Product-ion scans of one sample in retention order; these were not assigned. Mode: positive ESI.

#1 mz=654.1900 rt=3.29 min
124.041|97
179.058|51
181.086|736
182.088|72
207.068|522
221.082|73
225.072|81
225.084|72
233.155|90
241.050|57
250.082|154
250.142|51
268.083|999
269.082|166
287.149|53
318.125|53
320.178|52
418.230|73
455.269|78
474.135|206
474.237|54
492.152|320

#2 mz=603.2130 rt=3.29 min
116.068|76
157.111|62
159.116|84
160.077|189
175.118|999
176.124|96
207.064|77
219.140|60
229.125|59
232.073|58
274.071|127
275.055|99
300.114|59
344.110|68
348.097|59
356.152|68
358.203|71
369.098|69
371.127|110
372.109|167
383.113|110
585.220|88

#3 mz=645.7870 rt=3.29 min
110.030|647
160.078|326
161.077|479
174.090|413
185.174|272
199.115|283
333.137|397
365.072|285
365.084|413
388.168|310
414.153|294
430.279|999
466.236|484
472.171|277
492.232|310
494.751|606
494.776|587
495.265|332
514.286|446
517.120|321
619.333|424
625.667|391

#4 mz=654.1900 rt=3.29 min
85.028|105
160.076|96
175.127|98
181.080|191
181.087|170
187.117|149
207.063|335
211.155|130
225.080|109
235.075|98
250.071|111
250.083|135
268.085|999
295.171|128
318.111|126
346.119|175
380.219|152
443.150|117
515.210|102
525.190|102
566.649|141
599.200|105

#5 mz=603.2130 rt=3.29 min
144.080|83
158.095|81
160.072|157
175.119|999
225.116|87
229.116|144
231.068|155
244.145|144
258.128|89
267.296|107
275.096|127
328.186|79
368.137|107
372.116|116
383.106|120
383.200|133
401.116|89
401.134|127
415.134|83
489.204|79
558.277|94
569.174|92

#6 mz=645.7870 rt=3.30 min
160.072|822
160.083|649
169.088|486
176.070|487
197.134|364
302.108|379
334.104|394
365.093|999
371.045|642
393.992|588
414.173|441
419.160|387
430.266|464
430.279|440
448.185|402
495.235|480
528.241|394
540.620|371
545.285|364
550.276|387
569.402|418
637.295|441

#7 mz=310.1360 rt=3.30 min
119.050|45
147.045|63
175.039|274
207.065|214
251.092|999
252.095|115

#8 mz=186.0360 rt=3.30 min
77.043|31
114.027|36
114.036|53
115.056|37
116.048|93
116.063|55
117.057|200
118.068|35
128.050|57
131.061|288
131.068|88
141.047|607
142.049|33
158.070|38
159.052|102
159.059|228
168.056|999
169.058|75
169.065|39

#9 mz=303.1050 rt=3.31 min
110.073|120
130.068|245
144.081|197
146.057|243
156.083|158
168.082|88
170.097|195
172.118|123
176.971|185
180.081|999
182.099|255
184.113|975
185.120|90
200.147|95
212.104|131
222.098|166
224.105|363
224.117|155
225.105|117
226.090|266
260.175|104
286.111|122

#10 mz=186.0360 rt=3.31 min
114.036|60
116.051|106
117.051|30
117.060|196
128.049|47
128.059|36
131.060|222
132.044|46
132.055|38
141.045|440
142.047|43
158.074|51
159.056|259
168.056|999
169.062|100

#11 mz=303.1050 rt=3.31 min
112.076|82
130.067|180
144.079|161
146.061|119
156.080|128
167.076|145
170.092|140
170.099|301
180.085|943
181.090|111
182.098|267
184.114|999
188.070|82
204.103|94
208.079|284
212.111|135
220.957|111
224.104|222
226.090|490
227.088|98
230.115|88
286.109|126

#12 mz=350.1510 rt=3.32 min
73.028|298
81.074|187
84.045|275
116.072|388
120.085|444
121.087|186
133.089|243
136.080|458
144.085|208
156.065|187
171.096|169
207.113|999
208.070|174
246.124|193
262.062|263
262.072|180
263.082|227
277.081|193
278.108|169
290.065|209
305.129|484
333.188|185

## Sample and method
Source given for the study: cover crops
Preparation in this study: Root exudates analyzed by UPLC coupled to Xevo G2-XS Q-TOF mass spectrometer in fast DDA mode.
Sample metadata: material: root exudate
Study: CoverCrop RootExudates LCMS/MS DDA
